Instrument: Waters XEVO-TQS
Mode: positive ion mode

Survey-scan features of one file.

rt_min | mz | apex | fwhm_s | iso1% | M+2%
6.17 | 758.985 | 9.7e6 | 228 | - | -
6.17 | 759.049 | 8.4e6 | 165 | - | -
6.17 | 606.077 | 7.5e6 | 38 | - | -
6.17 | 362.665 | 7.5e6 | 32 | - | -
6.17 | 798.988 | 7.3e6 | 76 | - | -
6.17 | 326.182 | 7.3e6 | 25 | - | -
6.17 | 387.627 | 7.0e6 | 38 | - | -
6.17 | 326.246 | 6.5e6 | 104 | - | -
6.22 | 798.732 | 7.2e6 | 136 | - | -
6.22 | 518.133 | 7.1e6 | 25 | - | -
6.22 | 684.611 | 7.0e6 | 76 | - | -
6.33 | 446.128 | 1.4e7 | 275 | - | -
6.33 | 750.728 | 8.7e6 | 187 | - | -
6.33 | 684.547 | 8.3e6 | 161 | - | -
6.33 | 757.321 | 8.2e6 | 139 | - | -
6.33 | 684.355 | 7.8e6 | 41 | - | -
6.33 | 798.668 | 7.7e6 | 25 | - | -
6.38 | 303.524 | 1.1e7 | 82 | - | -
6.38 | 759.305 | 9.4e6 | 101 | - | -
6.43 | 759.561 | 1.0e7 | 184 | - | -
6.43 | 759.625 | 8.0e6 | 149 | - | -
6.43 | 684.675 | 7.5e6 | 76 | - | -
6.43 | 665.473 | 6.7e6 | 28 | - | -
6.49 | 758.921 | 9.4e6 | 240 | - | -
6.49 | 758.281 | 9.3e6 | 266 | - | -
6.49 | 759.817 | 8.7e6 | 187 | - | -
6.49 | 684.995 | 8.7e6 | 51 | - | -
6.49 | 583.995 | 6.9e6 | 38 | - | -
6.54 | 758.345 | 9.2e6 | 184 | - | -
6.54 | 759.113 | 9.0e6 | 171 | - | -
6.54 | 759.433 | 8.5e6 | 127 | - | -
6.54 | 684.739 | 8.5e6 | 104 | - | -
6.54 | 759.241 | 8.0e6 | 234 | - | -
6.54 | 751.048 | 7.8e6 | 54 | - | -
6.54 | 760.137 | 6.9e6 | 66 | - | -
6.59 | 684.419 | 8.2e6 | 76 | - | -
6.59 | 684.483 | 7.8e6 | 174 | - | -
6.59 | 606.204 | 6.6e6 | 25 | - | -
6.64 | 445.872 | 1.5e7 | 313 | - | -
6.64 | 683.395 | 1.0e7 | 165 | - | -
6.64 | 684.291 | 9.0e6 | 139 | - | -
6.64 | 759.945 | 7.6e6 | 149 | - | -
6.64 | 750.984 | 7.5e6 | 123 | - | -
6.64 | 798.796 | 7.2e6 | 44 | - | -
6.64 | 684.803 | 6.9e6 | 54 | - | -
6.64 | 460.081 | 6.8e6 | 44 | - | -
6.70 | 759.369 | 7.4e6 | 44 | - | -
6.75 | 683.331 | 8.0e6 | 133 | - | -
6.75 | 750.920 | 7.8e6 | 174 | - | -
6.80 | 684.931 | 8.0e6 | 54 | - | -
6.80 | 540.023 | 8.0e6 | 63 | - | -
6.80 | 460.273 | 6.7e6 | 25 | - | -
6.80 | 799.052 | 6.5e6 | 32 | - | -
6.86 | 750.664 | 8.5e6 | 171 | - | -
6.86 | 622.590 | 7.1e6 | 19 | - | -
7.01 | 757.385 | 9.8e6 | 193 | - | -
7.07 | 562.041 | 8.0e6 | 127 | - | -
7.07 | 562.297 | 7.7e6 | 25 | - | -
7.12 | 516.469 | 6.9e6 | 16 | - | -
7.12 | 540.215 | 6.8e6 | 35 | - | -
7.22 | 666.433 | 1.3e7 | 282 | - | -
7.22 | 750.536 | 8.0e6 | 111 | - | -
7.22 | 578.874 | 7.2e6 | 25 | - | -
7.22 | 579.130 | 6.8e6 | 44 | - | -
7.28 | 666.561 | 8.9e6 | 174 | - | -
7.28 | 606.204 | 7.6e6 | 25 | - | -
7.28 | 622.846 | 7.5e6 | 35 | - | -
7.33 | 665.729 | 1.5e7 | 335 | - | -
7.33 | 750.792 | 7.9e6 | 209 | - | -
7.33 | 666.881 | 7.2e6 | 32 | - | -
7.33 | 578.810 | 7.0e6 | 133 | - | -
7.38 | 710.469 | 1.0e7 | 250 | - | -
7.38 | 533.495 | 1.0e7 | 237 | - | -
7.38 | 797.644 | 9.3e6 | 250 | - | -
7.38 | 268.129 | 8.2e6 | 35 | - | -
7.38 | 798.668 | 6.9e6 | 41 | - | -
7.38 | 798.796 | 6.9e6 | 25 | - | -
7.44 | 490.419 | 1.0e7 | 272 | - | -
7.44 | 268.257 | 7.7e6 | 35 | - | -
7.44 | 710.917 | 6.9e6 | 111 | - | -
7.49 | 665.857 | 1.6e7 | 323 | - | -
7.49 | 798.028 | 1.1e7 | 291 | - | -
7.49 | 402.412 | 8.4e6 | 152 | - | -
7.49 | 751.048 | 7.1e6 | 47 | - | -
7.49 | 539.959 | 6.5e6 | 35 | - | -
7.54 | 446.384 | 8.6e6 | 155 | - | -
7.54 | 751.112 | 6.7e6 | 54 | - | -
7.59 | 753.992 | 1.3e7 | 307 | - | -
7.59 | 758.345 | 7.1e6 | 22 | - | -
7.59 | 710.981 | 6.5e6 | 95 | - | -
7.65 | 628.158 | 8.6e6 | 101 | - | -
7.65 | 540.215 | 8.6e6 | 98 | - | -
7.65 | 584.315 | 8.3e6 | 146 | - | -
7.65 | 579.066 | 6.6e6 | 98 | - | -
7.70 | 534.007 | 2.1e7 | 310 | - | -
7.70 | 578.234 | 1.8e7 | 278 | - | -
7.70 | 666.049 | 1.8e7 | 313 | - | -
7.70 | 490.227 | 1.6e7 | 323 | - | -
7.70 | 798.156 | 1.2e7 | 389 | - | -
7.70 | 622.718 | 8.0e6 | 95 | - | -
7.70 | 607.933 | 6.8e6 | 92 | - | -
7.70 | 797.516 | 6.6e6 | 25 | - | -
7.75 | 533.751 | 1.9e7 | 326 | - | -
7.75 | 709.509 | 9.5e6 | 304 | - | -
7.75 | 750.856 | 8.3e6 | 136 | - | -
7.75 | 754.504 | 8.2e6 | 146 | - | -
7.75 | 534.647 | 7.1e6 | 95 | - | -
7.75 | 628.350 | 6.6e6 | 82 | - | -
7.80 | 577.914 | 2.1e7 | 320 | - | -
7.80 | 577.850 | 2.0e7 | 288 | - | -
7.80 | 578.298 | 1.8e7 | 250 | - | -
7.80 | 490.291 | 1.6e7 | 301 | - | -
7.80 | 665.537 | 1.1e7 | 294 | - | -
7.80 | 606.077 | 8.3e6 | 89 | - | -
7.86 | 117.973 | 2.7e7 | 259 | - | -
7.86 | 118.037 | 2.6e7 | 263 | - | -
7.86 | 118.101 | 2.6e7 | 266 | - | -
7.86 | 118.229 | 2.3e7 | 259 | - | -
7.86 | 117.845 | 2.3e7 | 345 | - | -
7.86 | 489.843 | 1.8e7 | 288 | - | -
7.86 | 489.907 | 1.8e7 | 329 | - | -
7.86 | 665.985 | 1.7e7 | 310 | - | -
7.86 | 117.653 | 1.7e7 | 259 | - | -
7.86 | 665.601 | 1.4e7 | 304 | - | -
7.86 | 710.277 | 1.3e7 | 424 | - | -
7.86 | 540.151 | 9.1e6 | 199 | - | -
7.86 | 622.590 | 8.6e6 | 120 | - | -
7.91 | 710.149 | 1.6e7 | 335 | - | -
7.91 | 666.177 | 1.6e7 | 326 | - | -
7.91 | 489.587 | 1.5e7 | 218 | - | -
7.91 | 622.462 | 1.3e7 | 253 | - | -
7.91 | 797.772 | 1.1e7 | 301 | - | -
7.91 | 606.141 | 9.0e6 | 79 | - | -
7.91 | 710.597 | 8.5e6 | 174 | - | -
7.91 | 518.261 | 7.7e6 | 101 | - | -
7.91 | 563.769 | 7.3e6 | 79 | - | -
7.96 | 622.014 | 1.9e7 | 291 | - | -
7.96 | 150.296 | 1.8e7 | 120 | - | -
7.96 | 621.630 | 1.6e7 | 332 | - | -
7.96 | 709.957 | 1.6e7 | 538 | - | -
7.96 | 621.566 | 1.4e7 | 307 | - | -
7.96 | 445.808 | 1.3e7 | 310 | - | -
7.96 | 584.443 | 8.7e6 | 76 | - | -
7.96 | 753.544 | 8.7e6 | 171 | - | -
7.96 | 540.343 | 8.6e6 | 66 | - | -
7.96 | 562.361 | 8.3e6 | 108 | - | -
7.96 | 710.533 | 8.2e6 | 174 | - | -
7.96 | 628.094 | 8.1e6 | 89 | - | -
7.96 | 358.249 | 7.7e6 | 35 | - | -
7.96 | 120.982 | 7.7e6 | 89 | - | -
7.96 | 518.005 | 7.4e6 | 35 | - | -
7.96 | 607.741 | 6.7e6 | 66 | - | -
7.96 | 710.725 | 6.6e6 | 70 | - | -
8.02 | 534.135 | 1.8e7 | 380 | - | -
8.02 | 622.270 | 1.7e7 | 297 | - | -
8.02 | 754.120 | 1.3e7 | 263 | - | -
8.02 | 666.369 | 1.2e7 | 288 | - | -
8.02 | 754.312 | 1.1e7 | 250 | - | -
8.02 | 754.376 | 9.9e6 | 234 | - | -
8.02 | 622.654 | 7.9e6 | 85 | - | -
8.02 | 534.775 | 7.6e6 | 16 | - | -
8.02 | 606.012 | 7.4e6 | 95 | - | -
8.02 | 534.903 | 7.4e6 | 66 | - | -
8.02 | 564.089 | 7.4e6 | 73 | - | -
8.02 | 667.201 | 7.2e6 | 25 | - | -
8.02 | 358.185 | 7.2e6 | 70 | - | -
8.02 | 540.471 | 7.0e6 | 60 | - | -
8.02 | 540.407 | 6.9e6 | 70 | - | -
8.07 | 533.687 | 1.9e7 | 247 | - | -
8.07 | 534.199 | 1.8e7 | 304 | - | -
8.07 | 533.623 | 1.8e7 | 269 | - | -
8.07 | 666.241 | 1.6e7 | 285 | - | -
8.07 | 534.391 | 1.5e7 | 253 | - | -
8.07 | 753.864 | 1.3e7 | 291 | - | -
8.07 | 445.616 | 1.1e7 | 335 | - | -
8.07 | 584.123 | 8.9e6 | 158 | - | -
8.07 | 540.279 | 8.8e6 | 98 | - | -
8.07 | 665.473 | 7.7e6 | 133 | - | -
8.07 | 561.977 | 7.5e6 | 63 | - | -
8.07 | 564.153 | 7.1e6 | 76 | - | -
8.07 | 358.121 | 6.7e6 | 70 | - | -
8.12 | 578.042 | 2.3e7 | 313 | - | -
8.12 | 578.362 | 1.6e7 | 297 | - | -
8.12 | 446.064 | 1.4e7 | 304 | - | -
8.12 | 754.056 | 1.4e7 | 272 | - | -
8.12 | 607.997 | 8.3e6 | 73 | - | -
8.12 | 490.483 | 7.9e6 | 146 | - | -
8.12 | 622.846 | 7.6e6 | 79 | - | -
8.12 | 666.625 | 7.6e6 | 79 | - | -
8.12 | 666.753 | 7.0e6 | 92 | - | -
8.12 | 561.849 | 6.9e6 | 41 | - | -
8.12 | 608.189 | 6.9e6 | 60 | - | -
8.17 | 578.106 | 2.1e7 | 288 | - | -
8.17 | 117.717 | 2.0e7 | 250 | - | -
8.17 | 577.786 | 2.0e7 | 304 | - | -
8.17 | 621.694 | 1.8e7 | 297 | - | -
8.17 | 118.293 | 1.7e7 | 266 | - | -
8.17 | 709.637 | 1.3e7 | 345 | - | -
8.17 | 621.502 | 1.1e7 | 285 | - | -
8.17 | 754.440 | 9.2e6 | 183 | - | -
8.17 | 562.169 | 9.0e6 | 228 | - | -
8.17 | 518.198 | 8.3e6 | 114 | - | -
8.17 | 534.583 | 8.0e6 | 108 | - | -
8.17 | 710.789 | 6.9e6 | 54 | - | -
8.17 | 535.031 | 6.6e6 | 28 | - | -
8.23 | 117.909 | 2.4e7 | 263 | - | -
8.23 | 578.170 | 2.1e7 | 282 | - | -
8.23 | 577.658 | 1.7e7 | 392 | - | -
8.23 | 445.936 | 1.4e7 | 275 | - | -
8.23 | 446.256 | 1.2e7 | 294 | - | -
8.23 | 118.357 | 1.1e7 | 237 | - | -
8.23 | 534.519 | 1.1e7 | 174 | - | -
8.23 | 540.087 | 9.2e6 | 142 | - | -
8.23 | 518.325 | 8.1e6 | 63 | - | -
8.23 | 578.746 | 8.0e6 | 92 | - | -
8.23 | 120.790 | 7.9e6 | 73 | - | -
8.23 | 583.931 | 7.4e6 | 92 | - | -
8.23 | 121.110 | 7.2e6 | 51 | - | -
8.23 | 798.604 | 7.2e6 | 28 | - | -
8.23 | 357.929 | 6.9e6 | 60 | - | -
8.23 | 710.853 | 6.6e6 | 66 | - | -
8.28 | 534.327 | 1.7e7 | 285 | - | -
8.28 | 577.594 | 1.6e7 | 304 | - | -
8.28 | 577.530 | 1.3e7 | 256 | - | -
8.28 | 623.102 | 8.5e6 | 63 | - | -
8.28 | 121.046 | 8.1e6 | 73 | - | -
8.28 | 357.865 | 8.0e6 | 98 | - | -
8.28 | 621.438 | 7.3e6 | 57 | - | -
8.28 | 667.073 | 7.0e6 | 73 | - | -
8.28 | 563.897 | 6.6e6 | 47 | - | -
8.33 | 709.829 | 1.5e7 | 582 | - | -
8.33 | 797.900 | 1.1e7 | 304 | - | -
8.33 | 562.105 | 9.6e6 | 130 | - | -
8.33 | 563.705 | 7.7e6 | 63 | - | -
8.33 | 561.913 | 7.1e6 | 60 | - | -
8.33 | 606.461 | 6.7e6 | 22 | - | -
8.38 | 118.165 | 2.5e7 | 272 | - | -
8.38 | 710.213 | 1.6e7 | 326 | - | -
8.38 | 709.701 | 1.4e7 | 494 | - | -
8.38 | 709.573 | 1.3e7 | 288 | - | -
8.38 | 710.341 | 1.2e7 | 449 | - | -
8.38 | 710.405 | 1.2e7 | 304 | - | -
8.38 | 798.092 | 1.1e7 | 345 | - | -
8.38 | 445.552 | 9.1e6 | 187 | - | -
8.38 | 401.580 | 7.8e6 | 85 | - | -
8.38 | 518.390 | 6.5e6 | 57 | - | -
8.44 | 533.815 | 2.0e7 | 367 | - | -
8.44 | 621.886 | 1.9e7 | 335 | - | -
8.44 | 534.263 | 1.8e7 | 313 | - | -
8.44 | 490.099 | 1.7e7 | 332 | - | -
8.44 | 489.779 | 1.6e7 | 323 | - | -
8.44 | 753.928 | 1.2e7 | 278 | - | -
8.44 | 754.184 | 1.2e7 | 282 | - | -
8.44 | 120.854 | 8.9e6 | 70 | - | -
8.44 | 564.025 | 8.1e6 | 79 | - | -
8.44 | 622.910 | 7.6e6 | 114 | - | -
8.44 | 750.536 | 6.6e6 | 66 | - | -
8.49 | 622.142 | 2.0e7 | 348 | - | -
8.49 | 622.206 | 1.9e7 | 301 | - | -
8.49 | 621.758 | 1.7e7 | 313 | - | -
8.49 | 489.715 | 1.6e7 | 266 | - | -
8.49 | 622.334 | 1.4e7 | 304 | - | -
8.49 | 666.305 | 1.4e7 | 285 | - | -
8.49 | 446.000 | 1.3e7 | 278 | - | -
8.49 | 841.935 | 7.5e6 | 51 | - | -
8.49 | 562.425 | 7.4e6 | 51 | - | -
8.49 | 608.125 | 6.9e6 | 82 | - | -
8.49 | 651.904 | 6.7e6 | 63 | - | -
8.49 | 628.414 | 6.6e6 | 51 | - | -
8.54 | 577.978 | 1.9e7 | 383 | - | -
8.54 | 622.398 | 1.4e7 | 244 | - | -
8.54 | 117.589 | 1.4e7 | 339 | - | -
8.54 | 754.248 | 1.2e7 | 253 | - | -
8.54 | 489.523 | 1.0e7 | 266 | - | -
8.54 | 446.320 | 1.0e7 | 323 | - | -
8.54 | 607.869 | 8.4e6 | 70 | - | -
8.54 | 606.333 | 8.2e6 | 60 | - | -
8.54 | 606.077 | 7.8e6 | 44 | - | -
8.54 | 608.061 | 7.2e6 | 57 | - | -
8.54 | 583.867 | 7.1e6 | 66 | - | -
8.60 | 533.879 | 2.1e7 | 282 | - | -
8.60 | 621.950 | 2.0e7 | 304 | - | -
8.60 | 621.822 | 1.8e7 | 263 | - | -
8.60 | 665.921 | 1.8e7 | 310 | - | -
8.60 | 666.113 | 1.7e7 | 304 | - | -
8.60 | 709.893 | 1.6e7 | 595 | - | -
8.60 | 709.765 | 1.4e7 | 506 | - | -
8.60 | 446.192 | 1.2e7 | 320 | - | -
8.60 | 666.497 | 9.3e6 | 259 | - | -
8.60 | 518.069 | 9.3e6 | 149 | - | -
8.60 | 577.466 | 9.1e6 | 202 | - | -
8.60 | 584.187 | 8.5e6 | 221 | - | -
8.60 | 540.023 | 8.2e6 | 85 | - | -
8.60 | 667.009 | 8.0e6 | 22 | - | -
8.60 | 605.885 | 7.2e6 | 47 | - | -
8.65 | 149.848 | 2.8e7 | 114 | - | -
8.65 | 149.976 | 2.7e7 | 120 | - | -
8.65 | 533.943 | 2.1e7 | 291 | - | -
8.65 | 710.085 | 1.7e7 | 418 | - | -
8.65 | 710.021 | 1.5e7 | 440 | - | -
8.65 | 445.680 | 1.2e7 | 316 | - | -
8.65 | 534.455 | 1.2e7 | 285 | - | -
8.65 | 797.836 | 1.1e7 | 310 | - | -
8.65 | 149.528 | 1.0e7 | 89 | - | -
8.65 | 710.661 | 7.2e6 | 79 | - | -
8.65 | 606.396 | 6.9e6 | 22 | - | -
8.65 | 579.194 | 6.9e6 | 35 | - | -
8.70 | 150.040 | 2.8e7 | 104 | - | -
8.70 | 149.784 | 2.7e7 | 117 | - | -
8.70 | 149.912 | 2.7e7 | 114 | - | -
8.70 | 150.232 | 2.4e7 | 120 | - | -
8.70 | 149.720 | 2.2e7 | 120 | - | -
8.70 | 117.781 | 2.2e7 | 247 | - | -
8.70 | 149.656 | 2.1e7 | 108 | - | -
8.70 | 534.071 | 1.9e7 | 323 | - | -
8.70 | 149.592 | 1.6e7 | 114 | - | -
8.70 | 150.360 | 1.2e7 | 104 | - | -
8.70 | 622.526 | 1.1e7 | 256 | - | -
8.70 | 496.180 | 7.7e6 | 63 | - | -
8.70 | 628.286 | 7.5e6 | 89 | - | -
8.70 | 628.030 | 6.9e6 | 82 | - | -
8.70 | 623.230 | 6.8e6 | 63 | - | -
8.70 | 563.833 | 6.7e6 | 57 | - | -
8.75 | 490.163 | 1.8e7 | 307 | - | -
8.75 | 490.035 | 1.8e7 | 316 | - | -
8.75 | 489.971 | 1.8e7 | 304 | - | -
8.75 | 797.708 | 9.6e6 | 250 | - | -
8.75 | 578.554 | 9.4e6 | 209 | - | -
8.75 | 446.448 | 7.0e6 | 32 | - | -
8.75 | 496.052 | 7.0e6 | 35 | - | -
8.75 | 496.244 | 6.9e6 | 38 | - | -
8.81 | 577.722 | 2.0e7 | 307 | - | -
8.81 | 578.426 | 1.4e7 | 288 | - | -
8.81 | 490.355 | 1.2e7 | 332 | - | -
8.81 | 753.672 | 1.2e7 | 301 | - | -
8.81 | 798.220 | 1.1e7 | 376 | - | -
8.81 | 562.233 | 8.5e6 | 133 | - | -
8.81 | 578.618 | 8.3e6 | 139 | - | -
8.81 | 583.995 | 8.0e6 | 63 | - | -
8.81 | 489.459 | 7.1e6 | 117 | - | -
8.81 | 539.831 | 6.7e6 | 35 | - | -
8.86 | 622.078 | 2.1e7 | 285 | - | -
8.86 | 665.793 | 1.5e7 | 294 | - | -
8.86 | 533.559 | 1.4e7 | 297 | - | -
8.86 | 665.665 | 1.4e7 | 326 | - | -
8.86 | 753.736 | 1.2e7 | 329 | - | -
8.86 | 797.964 | 1.2e7 | 275 | - | -
8.86 | 518.133 | 8.2e6 | 130 | - | -
8.86 | 750.792 | 7.8e6 | 35 | - | -
8.91 | 150.104 | 2.7e7 | 120 | - | -
8.91 | 150.168 | 2.4e7 | 120 | - | -
8.91 | 445.744 | 1.3e7 | 370 | - | -
8.91 | 753.800 | 1.2e7 | 288 | - | -
8.91 | 753.608 | 1.2e7 | 221 | - | -
8.91 | 584.507 | 7.0e6 | 32 | - | -
8.91 | 754.568 | 6.9e6 | 44 | - | -
8.91 | 623.038 | 6.6e6 | 35 | - | -
8.96 | 489.651 | 1.6e7 | 288 | - | -
8.96 | 578.490 | 1.1e7 | 294 | - | -
8.96 | 750.664 | 9.0e6 | 51 | - | -
8.96 | 578.682 | 7.2e6 | 101 | - | -
9.02 | 579.002 | 7.6e6 | 79 | - | -
9.17 | 750.984 | 6.7e6 | 51 | - | -
9.23 | 460.209 | 1.1e7 | 13 | - | -
9.23 | 459.761 | 9.6e6 | 32 | - | -
9.23 | 459.889 | 8.1e6 | 13 | - | -
9.28 | 683.651 | 4.4e7 | 180 | - | -
9.28 | 683.843 | 4.4e7 | 174 | - | -
9.28 | 683.779 | 4.3e7 | 196 | - | -
9.28 | 683.715 | 4.3e7 | 184 | - | -
9.28 | 683.523 | 4.1e7 | 171 | - | -
9.28 | 683.459 | 3.7e7 | 196 | - | -
9.28 | 683.395 | 3.7e7 | 174 | - | -
9.28 | 684.227 | 3.6e7 | 190 | - | -
9.28 | 684.099 | 3.4e7 | 184 | - | -
9.28 | 684.931 | 3.3e7 | 22 | - | -
9.28 | 684.163 | 3.3e7 | 180 | - | -
9.28 | 684.355 | 3.3e7 | 193 | - | -
9.28 | 684.419 | 3.1e7 | 177 | - | -
9.28 | 684.803 | 2.9e7 | 22 | - | -
9.28 | 684.739 | 2.9e7 | 184 | - | -
9.28 | 684.675 | 2.8e7 | 199 | - | -
9.28 | 685.699 | 2.4e7 | 174 | - | -
9.28 | 683.267 | 2.3e7 | 171 | - | -
9.28 | 686.083 | 2.0e7 | 196 | - | -
9.28 | 686.147 | 1.9e7 | 199 | - | -
9.28 | 686.211 | 1.6e7 | 193 | - | -
9.28 | 686.659 | 1.5e7 | 16 | - | -
9.28 | 686.339 | 1.5e7 | 187 | - | -
9.28 | 686.275 | 1.4e7 | 209 | - | -
9.28 | 683.203 | 1.3e7 | 196 | - | -
9.28 | 686.531 | 1.3e7 | 13 | - | -
9.28 | 686.403 | 1.2e7 | 13 | - | -
9.28 | 686.595 | 1.2e7 | 54 | - | -
9.28 | 686.723 | 1.0e7 | 16 | - | -
9.28 | 686.915 | 8.4e6 | 19 | - | -
9.33 | 798.284 | 1.2e7 | 414 | - | -
9.33 | 686.467 | 1.1e7 | 25 | - | -
9.39 | 757.705 | 7.5e7 | 19 | - | -
9.39 | 757.833 | 7.4e7 | 19 | - | -
